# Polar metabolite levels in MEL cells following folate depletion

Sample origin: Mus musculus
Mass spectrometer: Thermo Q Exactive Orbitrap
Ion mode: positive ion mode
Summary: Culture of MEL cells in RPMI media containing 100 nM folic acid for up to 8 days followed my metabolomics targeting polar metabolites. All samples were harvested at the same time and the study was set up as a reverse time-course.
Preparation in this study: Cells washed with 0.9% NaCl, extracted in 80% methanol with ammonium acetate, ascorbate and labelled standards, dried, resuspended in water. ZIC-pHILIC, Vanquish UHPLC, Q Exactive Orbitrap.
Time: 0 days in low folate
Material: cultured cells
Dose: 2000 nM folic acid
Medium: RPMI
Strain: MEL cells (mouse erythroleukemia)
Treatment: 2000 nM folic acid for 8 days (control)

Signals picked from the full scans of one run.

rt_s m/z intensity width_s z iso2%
31 138.103 6.7e4 30 - -
41 736.543 6.3e4 39 - -
53 257.153 7.7e4 12 - -
54 251.981 7.8e4 49 - -
54 205.086 6.0e4 45 - -
68 73.076 2.9e5 7 - -
68 112.087 2.9e5 10 - -
68 140.082 2.5e5 6 - -
68 101.071 1.8e5 6 - -
68 137.082 1.7e5 6 - -
68 122.071 1.4e5 27 - -
68 97.076 1.1e5 4 - -
68 163.098 9.0e4 10 - -
68 152.082 8.6e4 25 - -
69 231.206 5.8e4 45 - -
72 149.117 5.6e4 37 - -
77 211.169 6.2e4 37 - -
77 195.088 6.0e4 68 - -
77 864.799 5.7e4 24 - -
77 183.168 5.6e4 68 - -
83 238.180 6.6e4 62 - -
84 159.157 5.6e4 59 - -
88 182.190 6.6e4 45 - -
91 237.196 4.3e5 50 - -
93 310.310 6.8e4 11 - -
94 866.588 7.6e5 6 - -
94 311.257 7.2e5 6 1 -
94 603.534 6.1e5 10 - -
94 821.531 5.0e5 6 - -
94 387.289 4.0e5 6 1 -
94 325.273 1.1e5 3 - -
94 518.493 9.7e4 3 - -
94 445.367 9.6e4 5 - -
94 513.356 8.8e4 6 - -
94 430.375 8.2e4 13 - -
94 341.305 8.0e4 4 - -
95 313.273 4.4e5 5 1 -
95 337.273 3.0e5 6 1 -
96 788.544 8.0e5 9 - -
96 734.496 7.9e5 10 - -
96 762.528 7.1e5 9 - -
96 880.586 6.4e5 11 - -
96 749.529 6.3e5 9 - -
96 869.371 5.6e5 6 1 -
96 928.589 5.1e5 6 - -
96 863.562 4.4e5 7 - -
96 651.534 4.2e5 7 - -
96 575.502 4.1e5 4 - -
96 852.555 3.3e5 10 - -
96 663.453 3.2e5 6 - -
96 629.549 3.1e5 7 - -
96 601.519 3.0e5 6 - -
96 576.506 2.7e5 6 - -
96 549.061 2.5e5 7 - -
96 536.503 2.5e5 9 1 -
96 549.488 2.3e5 5 - -
96 369.351 2.1e5 6 1 -
96 539.049 1.5e5 7 - -
96 523.412 1.4e5 6 - -
96 269.210 1.3e5 4 - -
96 526.359 1.2e5 4 - -
96 488.395 1.2e5 4 - -
96 521.457 1.2e5 4 - -
96 464.373 4.2e5 9 - -
96 519.712 1.7e5 6 - -
96 520.355 7.3e4 7 1 -
97 858.597 6.9e5 9 - -
97 771.570 6.9e5 17 - -
97 878.571 4.5e5 10 1 -
97 726.541 4.3e5 30 - -
97 818.568 4.1e5 7 - -
97 704.007 4.0e5 7 - -
97 820.582 3.8e5 7 - -
97 84.731 3.7e5 6 - -
97 563.067 3.5e5 10 - -
97 680.479 2.8e5 7 - -
97 86.727 2.7e5 7 - -
97 92.508 2.7e5 6 - -
97 548.392 2.6e5 7 3 -
97 363.289 2.1e5 7 - -
97 433.331 1.9e5 12 - -
97 531.404 1.6e5 4 - -
97 447.347 1.5e5 4 - -
97 480.836 1.5e5 4 - -
97 524.414 1.4e5 4 - -
97 286.212 1.4e5 4 - -
97 537.378 1.4e5 3 - -
97 474.365 1.3e5 4 - -
98 536.165 7.6e5 5 1 24
98 438.348 4.6e5 9 1 -
98 517.387 4.1e5 11 1 -
98 546.373 1.7e5 9 - -
98 473.361 8.0e4 9 - -
98 539.384 7.2e4 10 - -
98 489.691 6.5e4 7 - -
99 854.569 8.0e5 10 1 -
99 722.509 7.5e5 13 - -
99 779.540 7.1e5 13 - -
99 79.840 6.7e5 6 - -
99 89.842 6.3e5 7 - -
